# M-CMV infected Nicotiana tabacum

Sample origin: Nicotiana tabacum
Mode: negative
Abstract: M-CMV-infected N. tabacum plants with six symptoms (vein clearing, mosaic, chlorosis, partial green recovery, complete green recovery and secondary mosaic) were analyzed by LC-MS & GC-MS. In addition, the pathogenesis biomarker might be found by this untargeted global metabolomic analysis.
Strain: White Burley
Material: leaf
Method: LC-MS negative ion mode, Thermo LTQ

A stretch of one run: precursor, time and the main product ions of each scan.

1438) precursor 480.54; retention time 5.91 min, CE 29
<pre>
408.56 (10)
409.41 (100)
410.39 (22)
423.47 (7)
424.45 (73)
425.49 (17)
437.44 (4)
</pre>

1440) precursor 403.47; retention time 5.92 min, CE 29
<pre>
148.89 (11)
313.23 (75)
314.31 (18)
331.20 (18)
332.36 (5)
387.32 (100)
388.31 (36)
</pre>

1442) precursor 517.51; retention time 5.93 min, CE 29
<pre>
281.31 (14)
385.22 (62)
386.41 (17)
427.41 (100)
428.42 (29)
517.56 (4)
</pre>

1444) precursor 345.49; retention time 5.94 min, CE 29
<pre>
313.19 (100)
314.20 (24)
331.29 (32)
332.41 (9)
</pre>

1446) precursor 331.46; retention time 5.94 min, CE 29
<pre>
313.28 (100)
314.25 (24)
331.21 (28)
</pre>

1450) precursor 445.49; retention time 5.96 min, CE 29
<pre>
191.07 (12)
295.21 (5)
313.26 (100)
314.32 (20)
331.31 (20)
332.31 (5)
415.44 (38)
416.38 (13)
427.47 (14)
428.54 (5)
</pre>

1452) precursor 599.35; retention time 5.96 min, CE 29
<pre>
523.45 (5)
541.42 (100)
581.49 (75)
</pre>

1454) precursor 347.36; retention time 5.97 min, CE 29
<pre>
313.26 (6)
314.31 (100)
315.32 (24)
332.33 (29)
333.29 (7)
</pre>

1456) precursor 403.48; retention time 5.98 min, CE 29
<pre>
148.87 (11)
313.26 (79)
314.40 (16)
331.31 (18)
332.39 (4)
387.35 (100)
388.33 (29)
</pre>

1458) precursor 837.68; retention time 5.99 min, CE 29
<pre>
559.31 (100)
560.32 (22)
</pre>

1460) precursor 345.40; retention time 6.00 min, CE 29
<pre>
313.28 (100)
314.29 (21)
331.28 (31)
332.31 (8)
</pre>

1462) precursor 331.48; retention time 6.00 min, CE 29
<pre>
313.25 (100)
314.23 (24)
331.36 (29)
</pre>

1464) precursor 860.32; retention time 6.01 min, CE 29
<pre>
559.36 (38)
560.34 (7)
581.51 (6)
698.64 (26)
699.56 (29)
712.73 (8)
724.88 (10)
725.52 (73)
726.43 (11)
727.64 (19)
728.66 (6)
739.55 (4)
769.70 (17)
770.79 (6)
784.48 (100)
798.64 (7)
</pre>

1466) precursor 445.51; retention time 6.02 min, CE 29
<pre>
191.06 (13)
295.19 (6)
313.26 (100)
314.34 (23)
331.36 (24)
332.39 (5)
415.41 (43)
416.39 (12)
427.53 (15)
428.43 (5)
</pre>

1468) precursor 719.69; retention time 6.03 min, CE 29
<pre>
255.16 (6)
483.30 (100)
484.30 (15)
627.64 (7)
628.68 (27)
629.71 (10)
</pre>

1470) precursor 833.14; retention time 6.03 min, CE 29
<pre>
699.65 (100)
700.69 (55)
701.77 (21)
741.74 (90)
742.77 (56)
743.76 (25)
</pre>

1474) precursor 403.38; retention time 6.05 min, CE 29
<pre>
148.83 (11)
313.18 (77)
314.28 (17)
331.30 (17)
332.38 (5)
387.39 (100)
388.38 (30)
</pre>

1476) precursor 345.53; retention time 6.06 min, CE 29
<pre>
313.18 (100)
314.21 (23)
331.31 (32)
332.31 (8)
</pre>

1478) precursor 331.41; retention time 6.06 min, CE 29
<pre>
313.21 (100)
314.25 (23)
331.29 (31)
</pre>

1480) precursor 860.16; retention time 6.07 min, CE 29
<pre>
698.56 (42)
699.54 (35)
711.89 (7)
712.81 (10)
725.52 (94)
726.57 (10)
727.71 (12)
728.78 (8)
738.17 (4)
769.56 (22)
770.73 (6)
784.58 (100)
796.54 (5)
797.67 (6)
798.66 (10)
</pre>

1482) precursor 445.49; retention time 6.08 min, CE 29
<pre>
191.01 (12)
295.25 (5)
313.38 (100)
314.39 (19)
331.36 (21)
415.36 (38)
416.34 (12)
427.46 (13)
428.41 (4)
</pre>

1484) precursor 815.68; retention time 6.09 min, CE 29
<pre>
537.38 (100)
538.45 (22)
559.30 (81)
560.39 (18)
</pre>

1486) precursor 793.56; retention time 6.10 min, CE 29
<pre>
537.36 (100)
538.41 (23)
700.68 (6)
701.64 (24)
702.67 (8)
</pre>

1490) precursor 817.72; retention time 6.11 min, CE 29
<pre>
537.41 (100)
538.40 (72)
539.43 (26)
559.23 (91)
560.32 (77)
561.31 (27)
562.45 (4)
815.61 (15)
</pre>

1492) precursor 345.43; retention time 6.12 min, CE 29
<pre>
313.36 (100)
314.30 (18)
331.17 (31)
332.24 (8)
</pre>

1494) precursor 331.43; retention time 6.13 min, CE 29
<pre>
313.29 (100)
314.31 (22)
331.38 (29)
</pre>

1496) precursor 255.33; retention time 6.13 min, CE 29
<pre>
209.93 (1)
211.09 (1)
236.19 (1)
237.20 (11)
238.27 (1)
255.17 (100)
</pre>

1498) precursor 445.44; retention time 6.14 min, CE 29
<pre>
191.05 (11)
295.26 (6)
313.31 (100)
314.34 (19)
331.24 (21)
332.34 (6)
415.34 (40)
416.35 (13)
427.46 (14)
428.38 (5)
</pre>

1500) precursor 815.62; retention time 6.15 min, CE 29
<pre>
537.43 (82)
538.52 (16)
559.30 (100)
560.33 (24)
</pre>

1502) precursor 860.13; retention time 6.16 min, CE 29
<pre>
378.46 (9)
507.47 (6)
559.20 (12)
561.30 (15)
575.69 (10)
595.21 (6)
597.47 (6)
697.53 (12)
698.77 (34)
699.52 (31)
711.72 (12)
712.66 (11)
725.48 (85)
727.67 (100)
728.67 (38)
737.69 (14)
769.75 (81)
770.68 (43)
783.59 (14)
784.58 (87)
793.48 (6)
796.46 (17)
798.31 (9)
821.03 (8)
823.76 (8)
824.75 (8)
842.88 (6)
843.72 (13)
</pre>

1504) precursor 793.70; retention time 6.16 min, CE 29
<pre>
225.01 (4)
537.38 (100)
538.35 (26)
701.82 (7)
</pre>

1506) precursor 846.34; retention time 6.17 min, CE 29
<pre>
699.42 (43)
709.68 (5)
713.78 (18)
714.66 (9)
725.59 (100)
726.61 (22)
755.68 (12)
769.31 (10)
770.52 (19)
771.52 (5)
784.54 (84)
</pre>

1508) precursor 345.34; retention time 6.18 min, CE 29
<pre>
313.22 (100)
314.28 (24)
331.32 (32)
332.32 (9)
</pre>

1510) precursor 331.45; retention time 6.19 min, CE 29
<pre>
313.31 (100)
314.27 (24)
331.25 (30)
</pre>

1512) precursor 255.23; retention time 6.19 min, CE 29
<pre>
226.10 (1)
237.19 (10)
238.32 (2)
255.18 (100)
</pre>

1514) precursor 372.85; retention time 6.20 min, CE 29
<pre>
331.37 (4)
341.27 (100)
355.21 (10)
359.34 (29)
</pre>

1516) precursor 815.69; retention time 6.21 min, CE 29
<pre>
537.38 (52)
538.31 (11)
559.39 (100)
560.39 (24)
</pre>

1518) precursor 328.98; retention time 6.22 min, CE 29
<pre>
229.04 (5)
255.23 (18)
285.39 (7)
297.46 (4)
309.51 (5)
311.22 (100)
312.34 (14)
329.24 (8)
</pre>

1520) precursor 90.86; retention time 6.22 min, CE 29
<pre>
58.87 (1)
70.91 (2)
88.86 (2)
90.80 (100)
</pre>

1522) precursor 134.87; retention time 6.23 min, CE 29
<pre>
90.79 (100)
134.80 (17)
</pre>

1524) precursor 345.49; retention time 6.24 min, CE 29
<pre>
313.24 (100)
314.24 (23)
331.25 (34)
332.34 (8)
</pre>

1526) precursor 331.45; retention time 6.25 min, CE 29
<pre>
313.36 (100)
314.34 (21)
331.25 (28)
</pre>

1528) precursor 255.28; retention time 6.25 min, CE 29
<pre>
211.11 (1)
237.17 (9)
238.20 (2)
255.32 (100)
</pre>

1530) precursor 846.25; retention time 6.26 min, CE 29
<pre>
699.38 (43)
725.56 (100)
726.54 (20)
769.51 (11)
784.57 (98)
</pre>

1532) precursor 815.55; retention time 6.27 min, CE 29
<pre>
537.33 (59)
538.40 (10)
559.34 (100)
560.48 (27)
</pre>

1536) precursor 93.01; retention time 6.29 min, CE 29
<pre>
59.93 (1)
60.97 (1)
73.90 (1)
92.70 (100)
</pre>

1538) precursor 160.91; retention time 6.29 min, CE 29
<pre>
58.76 (16)
70.85 (8)
72.83 (23)
82.67 (14)
84.70 (17)
86.83 (7)
88.88 (38)
96.86 (39)
98.89 (11)
100.83 (27)
112.85 (30)
114.83 (22)
116.11 (12)
116.90 (53)
128.98 (5)
130.77 (100)
132.84 (58)
142.34 (4)
142.99 (23)
160.81 (21)
</pre>

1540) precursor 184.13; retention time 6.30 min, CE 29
<pre>
88.92 (29)
89.95 (13)
90.74 (18)
91.78 (16)
92.87 (9)
102.92 (9)
110.80 (10)
115.10 (21)
115.78 (13)
120.05 (13)
120.78 (31)
122.95 (19)
123.90 (18)
131.85 (8)
132.95 (14)
133.74 (10)
134.91 (8)
138.91 (19)
140.02 (9)
140.97 (28)
144.95 (14)
145.86 (34)
146.92 (30)
153.14 (9)
154.00 (9)
163.95 (10)
164.94 (59)
166.04 (100)
</pre>

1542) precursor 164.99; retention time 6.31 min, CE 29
<pre>
59.87 (6)
60.81 (10)
73.01 (7)
73.82 (19)
74.83 (17)
75.77 (11)
83.77 (6)
86.81 (18)
90.94 (6)
91.73 (10)
92.79 (34)
99.76 (15)
101.01 (37)
101.95 (15)
103.03 (9)
118.85 (7)
119.85 (7)
120.81 (70)
121.83 (13)
132.00 (9)
132.80 (52)
133.99 (18)
135.86 (29)
136.81 (100)
146.93 (20)
148.88 (44)
149.83 (13)
165.07 (27)
</pre>

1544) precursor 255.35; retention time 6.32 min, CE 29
<pre>
88.68 (1)
148.98 (1)
153.08 (1)
155.30 (2)
157.33 (1)
160.72 (1)
164.91 (1)
165.79 (1)
167.40 (1)
178.55 (2)
179.31 (1)
190.79 (1)
193.19 (2)
193.98 (1)
195.35 (2)
197.73 (1)
200.06 (1)
210.99 (12)
212.23 (2)
222.81 (2)
226.02 (2)
234.37 (3)
235.83 (3)
237.19 (16)
238.30 (3)
255.21 (100)
</pre>

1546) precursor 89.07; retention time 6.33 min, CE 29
<pre>
58.78 (1)
70.92 (1)
88.77 (100)
</pre>
